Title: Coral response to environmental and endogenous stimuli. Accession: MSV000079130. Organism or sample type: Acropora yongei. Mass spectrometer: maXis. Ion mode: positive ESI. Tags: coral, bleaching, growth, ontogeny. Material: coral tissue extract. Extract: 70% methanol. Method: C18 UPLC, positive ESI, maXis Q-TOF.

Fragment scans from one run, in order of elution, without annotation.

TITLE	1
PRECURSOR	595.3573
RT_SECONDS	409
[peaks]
107.966;9695
181.088;8936
291.092;8182
303.077;9241
349.129;8182
363.228;8786
415.887;10000
459.307;8027
548.445;8027
593.406;8786
$$$$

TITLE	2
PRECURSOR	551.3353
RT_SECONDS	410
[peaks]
135.006;9842
137.055;8391
226.954;8391
267.074;9195
270.320;9030
323.137;10000
380.291;8549
412.004;9030
438.913;8391
548.352;8872
$$$$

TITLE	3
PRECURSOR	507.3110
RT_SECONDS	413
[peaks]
181.083;8312
182.088;7269
200.100;7661
201.126;7403
238.153;6102
371.167;8183
375.080;6624
393.256;10000
447.265;7920
505.164;6494
$$$$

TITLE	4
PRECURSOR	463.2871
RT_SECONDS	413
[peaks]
127.042;8510
131.003;8510
156.072;8510
170.087;8510
186.095;10000
223.056;8807
235.131;7765
294.156;9111
365.141;8807
461.330;9407
$$$$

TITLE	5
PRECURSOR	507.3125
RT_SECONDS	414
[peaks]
167.007;7193
209.046;7440
219.097;6831
227.120;7072
247.165;6831
251.160;6952
263.159;7072
334.132;9145
377.137;8295
505.346;10000
$$$$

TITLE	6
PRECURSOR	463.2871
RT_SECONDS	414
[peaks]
112.049;7971
186.088;8986
193.080;9856
205.088;8403
214.919;8690
237.966;8547
333.176;10000
377.199;8690
383.159;8547
405.294;10000
$$$$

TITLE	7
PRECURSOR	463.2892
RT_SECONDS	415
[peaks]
111.084;6569
123.081;6079
135.057;6079
140.139;6569
218.138;6667
285.245;6275
312.328;5982
392.306;6862
404.322;5786
461.259;10000
$$$$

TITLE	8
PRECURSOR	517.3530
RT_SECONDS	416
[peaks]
132.101;10000
175.956;3494
181.080;3674
235.125;3977
239.198;3916
300.881;3193
301.154;3494
308.908;3252
411.895;3132
457.326;3674
$$$$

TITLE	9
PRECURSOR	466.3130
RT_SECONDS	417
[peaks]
112.118;1209
155.012;1155
155.111;1137
189.162;1137
294.318;10000
294.368;1227
295.319;4080
312.321;2094
392.286;1986
464.313;1896
$$$$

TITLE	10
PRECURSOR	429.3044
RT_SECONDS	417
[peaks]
100.022;8374
107.083;8374
125.025;6626
153.090;6748
177.128;7500
256.101;9371
287.238;7372
312.299;10000
315.085;9749
371.260;6626
$$$$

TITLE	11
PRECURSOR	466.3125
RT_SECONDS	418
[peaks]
98.984;2076
123.114;2300
135.119;1981
256.911;2013
294.317;10000
295.323;2205
364.283;2045
392.288;2939
449.318;1917
464.320;2491
$$$$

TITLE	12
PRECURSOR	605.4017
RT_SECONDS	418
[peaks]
214.879;7391
264.974;7100
267.159;8404
269.088;7245
270.912;7828
300.953;7391
386.130;6954
393.245;10000
489.295;8695
559.386;7100
$$$$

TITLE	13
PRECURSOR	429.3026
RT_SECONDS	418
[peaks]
91.038;7311
140.969;6867
149.130;6867
150.943;7011
167.067;10000
204.109;9550
223.919;7611
277.010;7911
295.109;8806
365.964;7011
$$$$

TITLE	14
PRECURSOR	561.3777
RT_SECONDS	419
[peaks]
111.115;8185
209.087;6972
222.124;7427
223.134;8484
309.237;7274
321.878;9395
343.112;8338
395.992;8790
453.313;9701
489.292;10000
$$$$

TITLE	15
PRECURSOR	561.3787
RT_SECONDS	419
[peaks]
133.976;5841
149.092;6338
193.088;6435
194.138;6532
205.080;6435
220.936;10000
307.161;5445
340.415;5545
413.184;5445
419.311;5841
$$$$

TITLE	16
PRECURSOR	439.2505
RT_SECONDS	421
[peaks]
123.041;1699
149.022;1929
194.091;2418
240.910;1765
256.912;1896
295.158;1732
339.179;1797
345.235;2124
351.213;10000
352.218;2942
$$$$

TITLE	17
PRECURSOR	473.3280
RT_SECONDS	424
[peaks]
149.047;8025
197.075;7103
207.075;7103
209.078;8686
324.885;7103
332.886;7103
350.938;10000
352.222;7760
363.182;7236
379.112;8157
$$$$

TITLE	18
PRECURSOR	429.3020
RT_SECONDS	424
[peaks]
111.116;6713
121.058;8223
154.983;7401
237.046;6304
255.122;10000
297.165;7672
315.120;7401
321.126;6575
335.185;6442
375.899;7672
$$$$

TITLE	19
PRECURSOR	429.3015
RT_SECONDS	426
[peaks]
171.000;6739
183.062;6413
197.010;6413
275.102;7066
278.917;6630
311.300;10000
312.289;4891
313.289;4782
314.869;4782
359.226;5541
$$$$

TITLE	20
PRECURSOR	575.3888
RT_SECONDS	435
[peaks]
159.115;7202
191.909;7602
197.074;7470
262.930;10000
293.181;7202
305.145;7602
347.179;7870
383.222;7870
404.280;7602
415.879;8401
$$$$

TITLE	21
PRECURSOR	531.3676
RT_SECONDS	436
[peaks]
129.056;8808
135.117;10000
251.088;8808
321.197;7612
359.286;7463
369.842;8659
405.218;10000
472.274;8957
485.303;9404
529.379;8361
$$$$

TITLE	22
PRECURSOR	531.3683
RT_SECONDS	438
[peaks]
136.118;8426
221.117;7712
298.270;8853
351.192;10000
354.935;8282
384.221;7285
401.218;8000
435.696;8138
473.348;7429
529.467;7429
$$$$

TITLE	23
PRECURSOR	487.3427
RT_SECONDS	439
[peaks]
233.074;6885
251.211;6885
258.087;8960
302.157;7271
305.149;7016
309.132;7016
311.148;7402
331.287;6885
359.143;7016
485.352;10000
$$$$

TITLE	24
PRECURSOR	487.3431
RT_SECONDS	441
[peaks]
136.044;7403
175.954;7660
195.132;7921
214.923;6624
235.025;9225
252.956;7142
307.155;7794
338.846;7012
353.179;6885
399.255;10000
$$$$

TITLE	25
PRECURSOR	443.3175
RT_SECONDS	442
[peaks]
170.160;8144
173.017;9716
220.937;10000
261.127;7855
298.222;8428
331.120;9143
367.252;7145
379.996;9143
403.301;9716
441.214;8428
$$$$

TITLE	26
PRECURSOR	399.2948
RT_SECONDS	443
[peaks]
109.109;8313
135.004;6885
150.138;6235
152.080;10000
207.986;7530
283.272;6235
287.121;7530
317.137;7922
331.146;5843
372.860;8313
$$$$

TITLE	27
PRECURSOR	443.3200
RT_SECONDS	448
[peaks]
132.988;9705
151.847;10000
179.144;7206
181.909;8972
189.018;9120
279.150;7649
315.124;8825
317.162;7649
371.175;7354
441.241;9120
$$$$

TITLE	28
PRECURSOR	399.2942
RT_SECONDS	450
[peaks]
101.059;7010
104.060;5875
107.081;7115
123.041;5981
161.134;7216
224.071;5466
231.075;10000
261.142;6394
263.166;7524
341.178;6082
$$$$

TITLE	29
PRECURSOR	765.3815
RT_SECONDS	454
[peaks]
135.054;1815
139.045;2046
163.111;1815
367.091;1989
561.271;2247
635.304;2133
637.340;1902
653.343;10000
654.344;3401
655.347;2190
$$$$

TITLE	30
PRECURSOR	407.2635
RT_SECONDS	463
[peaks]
136.109;1477
165.092;1646
223.904;1308
244.923;1453
281.174;5811
295.155;10000
345.211;1550
348.268;1332
373.291;1405
405.237;1405
$$$$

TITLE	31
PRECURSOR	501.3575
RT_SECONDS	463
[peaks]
107.079;7503
175.102;8126
201.994;9066
235.095;10000
295.092;8284
333.275;6874
339.230;6874
341.032;8596
434.280;7344
454.339;8596
$$$$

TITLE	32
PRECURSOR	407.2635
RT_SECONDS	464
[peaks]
105.072;2789
129.987;3007
149.021;3498
169.052;2789
281.173;9512
293.205;4319
295.153;10000
296.150;4428
301.213;2898
303.126;2842
$$$$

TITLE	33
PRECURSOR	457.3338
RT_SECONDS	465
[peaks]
131.003;10000
151.144;7393
198.990;8353
267.116;8491
280.199;8902
283.151;7804
301.147;6987
302.893;6712
331.211;6987
428.786;8628
$$$$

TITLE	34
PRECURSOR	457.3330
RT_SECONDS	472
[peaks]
128.016;8458
192.075;7536
207.140;10000
224.909;7383
230.921;7536
263.964;7999
344.200;7383
359.256;7999
367.240;7842
393.197;7842
$$$$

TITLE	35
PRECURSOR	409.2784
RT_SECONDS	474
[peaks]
131.085;1592
149.130;1771
169.055;1982
275.161;1682
281.173;10000
282.188;5405
293.147;1952
295.151;3303
373.202;1771
407.277;5107
$$$$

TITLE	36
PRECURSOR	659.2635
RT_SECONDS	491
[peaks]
135.006;7940
226.952;7353
256.899;7500
329.160;7794
367.152;7794
371.140;10000
390.841;8532
397.832;8972
531.864;8385
588.781;6913
$$$$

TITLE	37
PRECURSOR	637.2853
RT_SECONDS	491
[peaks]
135.075;1019
226.952;1670
227.042;984
354.277;1055
393.079;2319
470.106;1037
525.190;1670
526.193;1160
581.242;10000
582.253;2549
$$$$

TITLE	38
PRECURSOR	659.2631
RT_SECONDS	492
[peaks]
221.179;10000
223.093;5925
273.060;5093
277.175;8243
304.896;5739
431.177;5000
434.879;5093
550.751;5276
599.357;4724
600.619;4724
$$$$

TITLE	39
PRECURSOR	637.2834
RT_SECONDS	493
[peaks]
158.965;3999
216.921;2241
226.952;4138
250.176;2449
320.991;2379
393.091;3276
525.184;5103
581.243;10000
582.246;7690
583.236;2620
$$$$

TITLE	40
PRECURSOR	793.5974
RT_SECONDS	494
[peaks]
221.176;10000
222.181;1879
250.178;5630
251.184;1426
266.173;4312
267.183;1191
362.302;2383
406.291;1921
408.312;3398
409.309;1343
$$$$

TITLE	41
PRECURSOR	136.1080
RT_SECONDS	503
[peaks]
92.058;1180
93.067;1161
106.065;1798
107.071;1180
108.084;1030
118.073;1199
120.082;6572
121.088;10000
122.094;1105
133.089;1124
$$$$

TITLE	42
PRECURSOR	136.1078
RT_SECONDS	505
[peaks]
93.069;1077
103.050;1626
104.052;1179
106.065;2134
107.075;1748
120.080;5327
121.089;10000
121.135;427
122.093;1158
134.096;1301
$$$$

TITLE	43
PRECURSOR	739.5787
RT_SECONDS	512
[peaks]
158.966;885
191.100;688
226.955;1016
381.298;10000
381.345;699
382.303;2798
383.303;1366
388.849;656
468.855;612
737.495;612
$$$$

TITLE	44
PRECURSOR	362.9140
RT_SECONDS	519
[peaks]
158.968;10000
159.967;3795
181.088;4697
226.955;3372
243.099;3011
265.104;2831
293.205;3856
300.878;4517
361.230;4878
361.317;4397
$$$$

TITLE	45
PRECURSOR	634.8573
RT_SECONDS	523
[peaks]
158.968;2529
200.151;1875
226.950;10000
239.091;1421
277.149;1449
277.179;1676
385.243;1449
492.338;1704
503.284;1477
599.409;1620
$$$$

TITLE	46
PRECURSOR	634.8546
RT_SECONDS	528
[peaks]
113.855;2028
158.963;5122
226.953;10000
294.947;1787
305.264;1924
325.197;2302
437.189;1753
437.892;2028
453.869;1890
454.819;1821
$$$$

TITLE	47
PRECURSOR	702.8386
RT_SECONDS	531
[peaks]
226.954;10000
244.971;1464
294.938;1492
336.930;1492
363.938;2598
377.173;1603
412.922;1796
505.435;1354
529.435;1520
588.782;1437
$$$$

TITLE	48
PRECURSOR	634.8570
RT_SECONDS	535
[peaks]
158.974;2125
218.915;2036
226.952;10000
271.089;1556
330.906;1556
354.268;1707
390.326;2036
413.253;1377
434.899;1707
549.378;1497
$$$$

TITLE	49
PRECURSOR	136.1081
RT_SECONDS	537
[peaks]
94.070;749
95.071;749
103.064;681
106.069;1033
107.068;726
120.081;3281
121.089;10000
122.089;1260
134.097;2690
136.111;1669
$$$$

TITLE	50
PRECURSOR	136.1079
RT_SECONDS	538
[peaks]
92.057;1561
95.061;1714
106.064;3210
107.069;1801
117.061;1757
120.084;6289
121.088;10000
122.092;3037
134.097;3318
136.111;2559
$$$$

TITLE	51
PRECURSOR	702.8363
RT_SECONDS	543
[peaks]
158.967;4229
174.952;1790
200.955;1914
226.953;10000
267.129;2006
294.942;4475
362.924;3457
390.345;1698
424.322;1698
634.406;1821
$$$$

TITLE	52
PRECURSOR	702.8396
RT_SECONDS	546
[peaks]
103.018;1630
158.968;3149
226.955;10000
294.942;1603
362.927;2458
393.280;1437
458.348;1713
520.379;1547
645.503;1464
687.119;1741
$$$$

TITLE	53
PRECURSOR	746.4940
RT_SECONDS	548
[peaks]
117.089;2909
132.983;2863
200.951;4693
226.951;4741
336.930;10000
385.231;3144
404.912;3708
472.902;5352
473.897;2909
677.419;2487
$$$$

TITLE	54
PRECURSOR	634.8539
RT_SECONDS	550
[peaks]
135.114;1356
147.114;1238
155.076;1552
211.146;1572
226.954;10000
228.963;1376
231.178;1277
317.239;1356
331.229;1670
633.145;1611
$$$$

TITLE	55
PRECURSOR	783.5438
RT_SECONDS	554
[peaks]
226.950;935
243.951;425
288.937;477
393.298;10000
394.244;432
394.301;3447
395.302;615
413.268;6797
414.273;1949
446.908;543
$$$$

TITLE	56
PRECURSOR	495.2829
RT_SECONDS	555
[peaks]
158.963;10000
170.126;6021
200.954;5408
211.094;5101
225.148;6021
226.954;7756
364.089;4899
409.181;4488
429.293;6327
493.244;4693
$$$$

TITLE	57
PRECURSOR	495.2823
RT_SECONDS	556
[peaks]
158.967;7748
163.159;10000
181.091;6479
209.119;7748
226.956;7605
316.804;7186
340.875;6904
394.296;6760
405.238;6760
493.244;8311
$$$$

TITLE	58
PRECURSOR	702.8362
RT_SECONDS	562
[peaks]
158.969;2249
195.099;1534
226.951;10000
227.961;1587
228.954;1904
248.208;1403
295.952;1376
362.926;2142
430.908;2460
586.842;1376
$$$$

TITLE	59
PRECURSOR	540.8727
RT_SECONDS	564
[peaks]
123.046;1453
129.987;1863
152.120;1506
158.962;1506
200.953;10000
202.963;1699
219.036;1398
289.080;1973
311.120;1753
492.278;1453
$$$$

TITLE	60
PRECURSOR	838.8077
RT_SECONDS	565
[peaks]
226.954;4919
227.961;1725
294.937;2812
331.142;1693
362.924;6646
368.240;1821
430.920;10000
431.910;2844
498.900;2173
566.892;2651
$$$$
